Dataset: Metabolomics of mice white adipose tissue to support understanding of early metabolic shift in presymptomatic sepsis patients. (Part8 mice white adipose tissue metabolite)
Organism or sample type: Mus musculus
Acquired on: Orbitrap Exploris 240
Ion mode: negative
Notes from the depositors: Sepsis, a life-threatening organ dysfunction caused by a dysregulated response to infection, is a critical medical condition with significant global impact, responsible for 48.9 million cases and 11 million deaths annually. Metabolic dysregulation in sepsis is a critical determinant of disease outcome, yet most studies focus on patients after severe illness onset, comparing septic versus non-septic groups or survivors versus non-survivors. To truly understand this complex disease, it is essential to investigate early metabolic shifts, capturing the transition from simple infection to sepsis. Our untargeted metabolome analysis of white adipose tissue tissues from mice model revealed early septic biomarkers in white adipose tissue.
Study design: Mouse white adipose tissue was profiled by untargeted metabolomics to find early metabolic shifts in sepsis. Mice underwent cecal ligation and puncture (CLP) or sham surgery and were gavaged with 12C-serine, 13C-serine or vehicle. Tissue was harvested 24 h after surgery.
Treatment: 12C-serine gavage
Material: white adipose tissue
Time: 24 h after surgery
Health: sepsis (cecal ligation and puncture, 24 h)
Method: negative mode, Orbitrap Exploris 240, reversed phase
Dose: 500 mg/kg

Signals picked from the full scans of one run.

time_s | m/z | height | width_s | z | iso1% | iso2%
748 | 582.881 | 2.9e4 | 5 | - | - | -
749 | 223.901 | 1.1e5 | 9 | - | - | -
749 | 538.801 | 3.6e4 | 14 | - | - | -
749 | 141.936 | 3.5e4 | 9 | - | - | -
749 | 333.864 | 3.3e4 | 6 | - | - | -
749 | 178.949 | 3.2e4 | 5 | - | - | -
749 | 290.890 | 3.2e4 | 5 | - | - | -
749 | 158.939 | 4.9e4 | 103 | - | - | -
749 | 347.841 | 3.1e4 | 8 | - | - | -
749 | 187.098 | 3.0e4 | 20 | - | - | -
749 | 117.000 | 2.9e4 | 12 | - | - | -
749 | 455.786 | 2.9e4 | 15 | - | - | -
749 | 342.825 | 2.8e4 | 6 | - | - | -
749 | 527.808 | 2.6e4 | 7 | - | - | -
751 | 204.974 | 3.3e4 | 12 | - | - | -
751 | 100.953 | 3.0e4 | 13 | - | - | -
751 | 790.696 | 4.1e4 | 10 | - | - | -
751 | 464.803 | 3.7e4 | 10 | - | - | -
751 | 186.888 | 3.6e4 | 11 | - | - | -
751 | 538.826 | 3.2e4 | 6 | - | - | -
752 | 219.951 | 9.6e4 | 3 | - | - | -
752 | 212.921 | 5.1e4 | 16 | - | - | -
752 | 174.952 | 3.8e4 | 80 | - | - | -
752 | 515.823 | 5.3e4 | 58 | - | - | -
753 | 219.951 | 1.1e5 | 3 | - | - | -
753 | 672.780 | 4.6e4 | 39 | - | - | -
754 | 517.779 | 3.7e4 | 12 | - | - | -
754 | 203.074 | 3.0e4 | 6 | - | - | -
754 | 189.889 | 2.9e4 | 5 | - | - | -
754 | 132.923 | 4.3e4 | 30 | - | - | -
754 | 437.814 | 3.9e4 | 31 | - | - | -
754 | 372.901 | 3.3e4 | 7 | - | - | -
754 | 611.717 | 3.1e4 | 8 | - | - | -
754 | 324.908 | 3.1e4 | 14 | - | - | -
754 | 557.871 | 3.0e4 | 3 | - | - | -
754 | 319.890 | 2.9e4 | 5 | - | - | -
754 | 136.906 | 2.6e4 | 16 | - | - | -
754 | 257.906 | 2.6e4 | 3 | - | - | -
755 | 308.864 | 4.1e4 | 20 | - | - | -
755 | 176.949 | 3.8e4 | 80 | - | - | -
755 | 535.807 | 3.3e4 | 24 | - | - | -
755 | 215.862 | 2.8e4 | 3 | - | - | -
756 | 175.961 | 5.0e4 | 22 | - | - | -
756 | 860.677 | 4.2e4 | 8 | - | - | -
756 | 679.705 | 4.2e4 | 6 | - | - | -
756 | 102.934 | 8.6e4 | 12 | - | - | -
756 | 165.844 | 4.8e4 | 53 | - | - | -
756 | 260.917 | 4.7e4 | 116 | - | - | -
756 | 312.836 | 4.0e4 | 5 | - | - | -
756 | 225.799 | 3.8e4 | 7 | - | - | -
756 | 127.942 | 3.7e4 | 25 | - | - | -
756 | 201.867 | 3.5e4 | 10 | - | - | -
756 | 507.876 | 3.0e4 | 12 | - | - | -
756 | 557.813 | 2.8e4 | 14 | - | - | -
757 | 274.960 | 4.2e4 | 91 | - | - | -
757 | 216.870 | 3.6e4 | 12 | - | - | -
757 | 556.720 | 3.5e4 | 38 | - | - | -
757 | 228.897 | 2.8e4 | 4 | - | - | -
757 | 193.997 | 2.7e4 | 6 | - | - | -
758 | 579.813 | 3.9e4 | 20 | - | - | -
758 | 202.929 | 3.1e4 | 17 | - | - | -
758 | 608.735 | 2.8e4 | 3 | - | - | -
758 | 339.858 | 2.8e4 | 6 | - | - | -
758 | 337.875 | 2.6e4 | 12 | - | - | -
758 | 276.896 | 3.6e4 | 35 | - | - | -
758 | 748.724 | 3.5e4 | 7 | - | - | -
759 | 778.712 | 3.4e4 | 5 | - | - | -
759 | 344.864 | 3.3e4 | 9 | - | - | -
760 | 462.879 | 7.4e4 | 10 | - | - | -
760 | 141.868 | 3.1e4 | 11 | - | - | -
760 | 612.748 | 2.9e4 | 8 | - | - | -
760 | 618.735 | 2.7e4 | 6 | - | - | -
760 | 102.934 | 7.7e4 | 3 | - | - | -
760 | 124.891 | 3.9e4 | 149 | - | - | -
760 | 477.778 | 3.4e4 | 12 | - | - | -
760 | 450.842 | 3.2e4 | 10 | - | - | -
760 | 550.799 | 3.0e4 | 20 | - | - | -
760 | 159.008 | 3.0e4 | 8 | - | - | -
760 | 493.819 | 2.9e4 | 5 | - | - | -
761 | 342.854 | 4.6e4 | 29 | - | - | -
761 | 100.905 | 3.4e4 | 7 | - | - | -
761 | 403.849 | 3.3e4 | 7 | - | - | -
761 | 452.923 | 3.2e4 | 6 | - | - | -
761 | 191.946 | 3.1e4 | 18 | - | - | -
762 | 219.951 | 1.1e5 | 9 | - | - | -
762 | 669.750 | 4.0e4 | 55 | - | - | -
762 | 165.894 | 3.1e4 | 7 | - | - | -
762 | 173.876 | 3.1e4 | 5 | - | - | -
762 | 209.918 | 3.0e4 | 14 | - | - | -
762 | 519.778 | 3.3e4 | 14 | - | - | -
762 | 525.772 | 3.2e4 | 4 | - | - | -
762 | 318.891 | 2.7e4 | 11 | - | - | -
763 | 679.705 | 2.9e4 | 3 | - | - | -
763 | 157.863 | 2.9e4 | 18 | - | - | -
764 | 294.954 | 4.9e4 | 131 | - | - | -
764 | 616.767 | 3.5e4 | 15 | - | - | -
764 | 158.893 | 3.4e4 | 7 | - | - | -
764 | 410.812 | 4.9e4 | 46 | - | - | -
764 | 223.951 | 4.6e4 | 39 | - | - | -
764 | 464.803 | 4.1e4 | 23 | - | - | -
764 | 790.696 | 4.0e4 | 16 | - | - | -
764 | 394.817 | 3.3e4 | 11 | - | - | -
764 | 179.903 | 2.9e4 | 4 | - | - | -
764 | 117.000 | 2.9e4 | 5 | - | - | -
764 | 602.764 | 2.7e4 | 5 | - | - | -
765 | 101.981 | 3.1e4 | 20 | - | - | -
765 | 480.793 | 2.6e4 | 7 | - | - | -
766 | 191.932 | 5.6e4 | 60 | - | - | -
766 | 598.854 | 4.0e4 | 18 | - | - | -
766 | 147.935 | 3.5e4 | 30 | - | - | -
766 | 100.953 | 3.5e4 | 11 | - | - | -
766 | 363.883 | 3.4e4 | 8 | - | - | -
766 | 236.920 | 3.1e4 | 26 | - | - | -
766 | 455.787 | 2.9e4 | 15 | - | - | -
766 | 223.901 | 1.3e5 | 59 | - | - | -
766 | 241.914 | 6.1e4 | 16 | - | - | -
766 | 259.872 | 2.7e4 | 9 | - | - | -
766 | 418.846 | 2.7e4 | 5 | - | - | -
767 | 463.890 | 4.3e4 | 19 | - | - | -
767 | 248.922 | 3.6e4 | 49 | - | - | -
767 | 678.797 | 3.0e4 | 6 | - | - | -
768 | 690.749 | 3.5e4 | 13 | - | - | -
768 | 372.901 | 3.5e4 | 8 | - | - | -
768 | 260.902 | 3.0e4 | 11 | - | - | -
768 | 327.906 | 2.9e4 | 14 | - | - | -
768 | 167.923 | 2.8e4 | 21 | - | - | -
768 | 191.937 | 2.7e4 | 6 | - | - | -
768 | 89.941 | 4.3e4 | 101 | - | - | -
768 | 218.952 | 4.0e4 | 24 | - | - | -
768 | 271.874 | 3.4e4 | 15 | - | - | -
768 | 357.922 | 3.2e4 | 8 | - | - | -
769 | 199.887 | 4.2e4 | 18 | - | - | -
769 | 133.904 | 3.7e4 | 27 | - | - | -
769 | 417.849 | 3.4e4 | 28 | - | - | -
769 | 766.695 | 2.9e4 | 8 | - | - | -
769 | 324.846 | 2.8e4 | 14 | - | - | -
770 | 147.939 | 4.3e4 | 59 | - | - | -
770 | 355.849 | 3.9e4 | 25 | - | - | -
770 | 617.767 | 3.0e4 | 3 | - | - | -
770 | 342.825 | 2.8e4 | 5 | - | - | -
770 | 288.936 | 3.9e4 | 38 | - | - | -
770 | 333.864 | 3.0e4 | 13 | - | - | -
771 | 141.936 | 4.4e4 | 7 | - | - | -
771 | 182.902 | 3.8e4 | 29 | - | - | -
771 | 667.703 | 3.4e4 | 12 | - | - | -
771 | 320.834 | 3.0e4 | 14 | - | - | -
771 | 187.098 | 2.9e4 | 5 | - | - | -
771 | 193.997 | 2.9e4 | 9 | - | - | -
771 | 158.893 | 2.8e4 | 11 | - | - | -
772 | 102.934 | 8.3e4 | 8 | - | - | -
772 | 244.884 | 3.7e4 | 7 | - | - | -
772 | 538.826 | 2.9e4 | 9 | - | - | -
772 | 156.895 | 4.5e4 | 81 | - | - | -
772 | 624.707 | 3.6e4 | 22 | - | - | -
772 | 488.779 | 3.5e4 | 11 | - | - | -
772 | 209.919 | 3.5e4 | 10 | - | - | -
772 | 192.890 | 3.5e4 | 11 | - | - | -
772 | 146.884 | 3.1e4 | 11 | - | - | -
772 | 318.872 | 2.9e4 | 5 | - | - | -
773 | 83.931 | 3.9e4 | 29 | - | - | -
773 | 550.799 | 3.7e4 | 11 | - | - | -
773 | 204.974 | 3.7e4 | 7 | - | - | -
773 | 321.872 | 3.1e4 | 12 | - | - | -
774 | 290.890 | 3.5e4 | 26 | - | - | -
774 | 860.678 | 3.2e4 | 11 | - | - | -
774 | 181.908 | 2.6e4 | 11 | - | - | -
774 | 328.890 | 3.1e4 | 24 | - | - | -
775 | 678.796 | 3.6e4 | 3 | - | - | -
775 | 432.182 | 3.2e4 | 8 | - | - | -
775 | 357.922 | 3.1e4 | 7 | - | - | -
775 | 117.000 | 2.8e4 | 9 | - | - | -
775 | 306.908 | 2.8e4 | 5 | - | - | -
775 | 494.816 | 2.8e4 | 5 | - | - | -
775 | 264.889 | 2.7e4 | 11 | - | - | -
775 | 219.951 | 1.2e5 | 25 | - | - | -
775 | 483.792 | 3.4e4 | 15 | - | - | -
775 | 285.853 | 3.1e4 | 3 | - | - | -
775 | 343.893 | 2.9e4 | 3 | - | - | -
775 | 482.811 | 2.7e4 | 12 | - | - | -
775 | 171.947 | 2.7e4 | 7 | - | - | -
775 | 148.939 | 2.6e4 | 6 | - | - | -
776 | 200.859 | 9.6e4 | 3 | - | - | -
776 | 102.934 | 8.9e4 | 7 | - | - | -
776 | 174.926 | 5.5e4 | 28 | - | - | -
776 | 201.867 | 4.6e4 | 11 | - | - | -
776 | 507.876 | 3.8e4 | 8 | - | - | -
776 | 414.851 | 3.8e4 | 16 | - | - | -
776 | 162.933 | 3.8e4 | 41 | - | - | -
776 | 350.858 | 3.6e4 | 13 | - | - | -
776 | 203.074 | 2.8e4 | 8 | - | - | -
777 | 208.977 | 2.7e4 | 5 | - | - | -
777 | 263.866 | 5.1e4 | 89 | - | - | -
777 | 224.909 | 4.4e4 | 40 | - | - | -
777 | 319.890 | 4.4e4 | 30 | - | - | -
777 | 214.880 | 3.7e4 | 16 | - | - | -
777 | 778.711 | 3.5e4 | 7 | - | - | -
777 | 318.891 | 3.1e4 | 12 | - | - | -
777 | 186.888 | 2.7e4 | 8 | - | - | -
778 | 611.718 | 3.6e4 | 5 | - | - | -
778 | 493.819 | 3.0e4 | 13 | - | - | -
779 | 553.876 | 3.6e4 | 22 | - | - | -
779 | 221.842 | 3.3e4 | 5 | - | - | -
779 | 463.890 | 4.7e4 | 35 | - | - | -
779 | 497.157 | 3.8e4 | 5 | - | - | -
780 | 610.094 | 4.3e4 | 5 | - | - | -
780 | 228.897 | 4.0e4 | 5 | - | - | -
780 | 588.820 | 3.0e4 | 4 | - | - | -
780 | 89.005 | 2.8e4 | 8 | - | - | -
781 | 526.137 | 8.4e4 | 8 | - | - | -
781 | 517.241 | 6.4e4 | 7 | - | - | -
781 | 501.155 | 6.3e4 | 5 | - | - | -
781 | 528.134 | 4.3e4 | 7 | - | - | -
781 | 468.816 | 4.2e4 | 109 | - | - | -
781 | 491.182 | 3.6e4 | 7 | - | - | -
781 | 522.188 | 3.4e4 | 3 | - | - | -
781 | 505.158 | 3.3e4 | 5 | - | - | -
781 | 363.882 | 3.2e4 | 10 | - | - | -
781 | 189.940 | 3.1e4 | 20 | - | - | -
781 | 256.921 | 2.9e4 | 17 | - | - | -
781 | 209.928 | 2.7e4 | 27 | - | - | -
781 | 756.025 | 1.4e5 | 7 | 1 | 36 | 46
781 | 542.180 | 8.6e4 | 5 | - | - | -
781 | 458.128 | 7.7e4 | 5 | - | - | -
781 | 503.156 | 7.6e4 | 7 | - | - | -
781 | 492.109 | 7.0e4 | 6 | - | - | -
781 | 445.239 | 6.8e4 | 7 | - | - | -
781 | 508.171 | 5.5e4 | 4 | - | - | -
781 | 500.156 | 5.1e4 | 7 | - | - | -
781 | 538.163 | 5.0e4 | 7 | - | - | -
781 | 537.169 | 4.7e4 | 7 | - | - | -
781 | 462.168 | 4.4e4 | 5 | - | - | -
781 | 428.270 | 4.3e4 | 5 | - | - | -
781 | 559.171 | 4.1e4 | 5 | - | - | -
781 | 178.904 | 3.9e4 | 57 | - | - | -
781 | 487.270 | 3.8e4 | 3 | - | - | -
781 | 576.863 | 3.7e4 | 9 | - | - | -
781 | 340.203 | 3.5e4 | 14 | - | - | -
781 | 130.984 | 3.3e4 | 5 | - | - | -
781 | 187.097 | 3.2e4 | 9 | - | - | -
781 | 402.851 | 2.9e4 | 7 | - | - | -
781 | 168.836 | 2.9e4 | 20 | - | - | -
781 | 452.923 | 2.8e4 | 7 | - | - | -
781 | 238.858 | 2.8e4 | 8 | - | - | -
782 | 490.112 | 8.3e4 | 5 | - | - | -
782 | 620.123 | 7.4e4 | 7 | - | - | -
782 | 546.195 | 6.6e4 | 8 | - | - | -
782 | 452.139 | 4.5e4 | 7 | - | - | -
782 | 513.118 | 4.0e4 | 5 | - | - | -
782 | 365.884 | 3.7e4 | 34 | - | - | -
782 | 102.957 | 3.2e4 | 6 | - | - | -
782 | 538.826 | 2.9e4 | 5 | - | - | -
782 | 765.059 | 2.9e4 | 4 | - | - | -
783 | 532.151 | 6.5e4 | 7 | - | - | -
783 | 384.874 | 4.4e4 | 88 | - | - | -
783 | 783.044 | 3.7e4 | 5 | - | - | -
783 | 616.768 | 3.1e4 | 12 | - | - | -
783 | 136.872 | 2.9e4 | 6 | - | - | -
783 | 536.166 | 1.2e5 | 7 | - | - | -
783 | 102.934 | 7.7e4 | 5 | - | - | -
783 | 502.156 | 5.6e4 | 7 | - | - | -
783 | 101.981 | 3.7e4 | 8 | - | - | -
783 | 598.854 | 3.4e4 | 15 | - | - | -
783 | 154.974 | 3.4e4 | 14 | - | - | -
783 | 539.825 | 2.6e4 | 11 | - | - | -
784 | 518.831 | 4.5e4 | 174 | - | - | -
784 | 324.908 | 3.2e4 | 12 | - | - | -
784 | 123.911 | 3.1e4 | 5 | - | - | -
784 | 444.879 | 2.9e4 | 5 | - | - | -
785 | 186.934 | 4.9e4 | 82 | - | - | -
785 | 748.724 | 3.8e4 | 32 | - | - | -
785 | 414.851 | 3.3e4 | 7 | - | - | -
785 | 404.954 | 3.1e4 | 4 | - | - | -
785 | 100.953 | 3.0e4 | 6 | - | - | -
785 | 657.749 | 5.3e4 | 262 | - | - | -
785 | 218.952 | 3.9e4 | 11 | - | - | -
785 | 171.947 | 2.8e4 | 7 | - | - | -
786 | 641.776 | 3.3e4 | 5 | - | - | -
786 | 193.997 | 2.8e4 | 13 | - | - | -
786 | 343.893 | 2.7e4 | 9 | - | - | -
787 | 350.858 | 3.5e4 | 7 | - | - | -
787 | 284.877 | 3.2e4 | 9 | - | - | -
787 | 146.884 | 2.8e4 | 5 | - | - | -
787 | 132.923 | 4.4e4 | 43 | - | - | -
787 | 302.874 | 3.8e4 | 47 | - | - | -
787 | 141.936 | 3.7e4 | 23 | - | - | -
787 | 394.818 | 3.5e4 | 28 | - | - | -
787 | 355.849 | 3.4e4 | 23 | - | - | -
787 | 193.840 | 3.3e4 | 9 | - | - | -
787 | 328.890 | 2.9e4 | 12 | - | - | -
787 | 192.890 | 2.8e4 | 6 | - | - | -
788 | 178.960 | 3.8e4 | 7 | - | - | -
788 | 541.824 | 3.6e4 | 12 | - | - | -
788 | 206.855 | 3.5e4 | 9 | - | - | -
788 | 407.879 | 3.4e4 | 26 | - | - | -
788 | 202.929 | 3.1e4 | 13 | - | - | -
789 | 544.819 | 3.7e4 | 35 | - | - | -
789 | 136.906 | 3.5e4 | 19 | - | - | -
789 | 398.887 | 3.5e4 | 10 | - | - | -
789 | 348.839 | 3.7e4 | 22 | - | - | -
789 | 181.908 | 3.4e4 | 9 | - | - | -
789 | 517.779 | 2.9e4 | 7 | - | - | -
790 | 657.717 | 3.7e4 | 5 | - | - | -
790 | 557.813 | 2.7e4 | 14 | - | - | -
791 | 171.879 | 4.8e4 | 164 | - | - | -
791 | 452.923 | 3.5e4 | 27 | - | - | -
791 | 403.849 | 2.7e4 | 5 | - | - | -
791 | 793.691 | 5.2e4 | 29 | - | - | -
791 | 418.846 | 3.4e4 | 18 | - | - | -
791 | 271.874 | 3.2e4 | 12 | - | - | -
791 | 335.881 | 3.0e4 | 11 | - | - | -
791 | 209.918 | 2.8e4 | 3 | - | - | -
792 | 167.923 | 2.6e4 | 9 | - | - | -
793 | 104.929 | 4.3e4 | 75 | - | - | -
793 | 320.834 | 3.4e4 | 18 | - | - | -
793 | 262.858 | 3.3e4 | 14 | - | - | -
793 | 437.814 | 3.2e4 | 14 | - | - | -
793 | 561.865 | 3.0e4 | 12 | - | - | -
793 | 276.896 | 3.6e4 | 26 | - | - | -
793 | 553.876 | 3.3e4 | 9 | - | - | -
793 | 264.889 | 3.1e4 | 9 | - | - | -
793 | 216.870 | 3.1e4 | 12 | - | - | -
793 | 483.792 | 2.8e4 | 4 | - | - | -
794 | 102.934 | 8.8e4 | 11 | - | - | -
794 | 276.874 | 6.5e4 | 99 | - | - | -
794 | 325.907 | 4.0e4 | 62 | - | - | -
794 | 579.813 | 3.4e4 | 6 | - | - | -
794 | 690.750 | 3.2e4 | 7 | - | - | -
794 | 189.889 | 2.9e4 | 7 | - | - | -
794 | 330.886 | 2.8e4 | 5 | - | - | -
794 | 173.876 | 2.8e4 | 7 | - | - | -
795 | 450.842 | 3.9e4 | 18 | - | - | -
795 | 417.849 | 3.8e4 | 8 | - | - | -
795 | 117.000 | 3.7e4 | 27 | - | - | -
795 | 343.893 | 3.3e4 | 9 | - | - | -
795 | 251.915 | 3.1e4 | 11 | - | - | -
795 | 118.993 | 4.0e4 | 50 | - | - | -
795 | 127.942 | 4.0e4 | 21 | - | - | -
795 | 538.801 | 3.6e4 | 57 | - | - | -
795 | 790.695 | 3.4e4 | 14 | - | - | -
795 | 535.807 | 3.3e4 | 16 | - | - | -
795 | 306.924 | 3.2e4 | 7 | - | - | -
796 | 312.837 | 6.2e4 | 4 | - | - | -
796 | 241.914 | 5.3e4 | 20 | - | - | -
796 | 124.891 | 4.6e4 | 26 | - | - | -
796 | 285.853 | 3.7e4 | 11 | - | - | -
796 | 157.863 | 3.0e4 | 24 | - | - | -
796 | 142.929 | 2.7e4 | 6 | - | - | -
796 | 744.784 | 2.6e4 | 9 | - | - | -
797 | 166.994 | 4.3e4 | 124 | - | - | -
797 | 538.826 | 3.1e4 | 3 | - | - | -
797 | 136.872 | 3.0e4 | 7 | - | - | -
797 | 576.863 | 3.5e4 | 12 | - | - | -
797 | 340.203 | 3.4e4 | 12 | - | - | -
797 | 541.825 | 3.1e4 | 5 | - | - | -
797 | 344.863 | 3.1e4 | 5 | - | - | -
797 | 114.949 | 3.0e4 | 5 | - | - | -
798 | 507.876 | 4.2e4 | 20 | - | - | -
798 | 204.897 | 3.5e4 | 6 | - | - | -
798 | 102.957 | 3.0e4 | 7 | - | - | -
798 | 134.875 | 2.6e4 | 4 | - | - | -
798 | 174.961 | 2.6e4 | 7 | - | - | -
799 | 598.854 | 4.2e4 | 33 | - | - | -
799 | 464.803 | 4.0e4 | 14 | - | - | -
799 | 130.984 | 3.0e4 | 5 | - | - | -
799 | 342.825 | 2.7e4 | 7 | - | - | -
799 | 218.952 | 4.0e4 | 8 | - | - | -
799 | 256.868 | 3.6e4 | 52 | - | - | -
799 | 483.790 | 3.1e4 | 3 | - | - | -
799 | 756.739 | 3.1e4 | 3 | - | - | -
800 | 228.897 | 3.5e4 | 15 | - | - | -
800 | 131.944 | 3.2e4 | 3 | - | - | -
800 | 294.869 | 5.2e4 | 172 | - | - | -
800 | 766.695 | 3.5e4 | 16 | - | - | -
800 | 186.888 | 3.3e4 | 5 | - | - | -
800 | 679.705 | 3.2e4 | 11 | - | - | -
800 | 582.881 | 3.1e4 | 11 | - | - | -
800 | 290.890 | 3.0e4 | 7 | - | - | -
800 | 181.907 | 3.0e4 | 9 | - | - | -
800 | 611.717 | 2.9e4 | 5 | - | - | -
800 | 299.825 | 2.7e4 | 13 | - | - | -
801 | 102.934 | 7.4e4 | 7 | - | - | -
801 | 657.717 | 3.9e4 | 9 | - | - | -
801 | 181.977 | 2.6e4 | 7 | - | - | -
802 | 251.938 | 4.4e4 | 59 | - | - | -
802 | 372.901 | 4.0e4 | 35 | - | - | -
802 | 816.710 | 3.7e4 | 6 | - | - | -
802 | 236.879 | 2.7e4 | 10 | - | - | -
802 | 219.951 | 1.1e5 | 20 | - | - | -
802 | 550.799 | 4.0e4 | 15 | - | - | -
802 | 321.872 | 3.2e4 | 26 | - | - | -
802 | 407.879 | 3.0e4 | 5 | - | - | -
803 | 216.870 | 3.7e4 | 9 | - | - | -
803 | 538.827 | 3.6e4 | 4 | - | - | -
803 | 403.849 | 3.1e4 | 12 | - | - | -
803 | 579.812 | 3.1e4 | 6 | - | - | -
803 | 237.959 | 2.8e4 | 13 | - | - | -
804 | 591.762 | 4.1e4 | 10 | - | - | -
804 | 147.942 | 3.6e4 | 42 | - | - | -
804 | 325.907 | 3.6e4 | 7 | - | - | -
804 | 191.946 | 3.6e4 | 35 | - | - | -
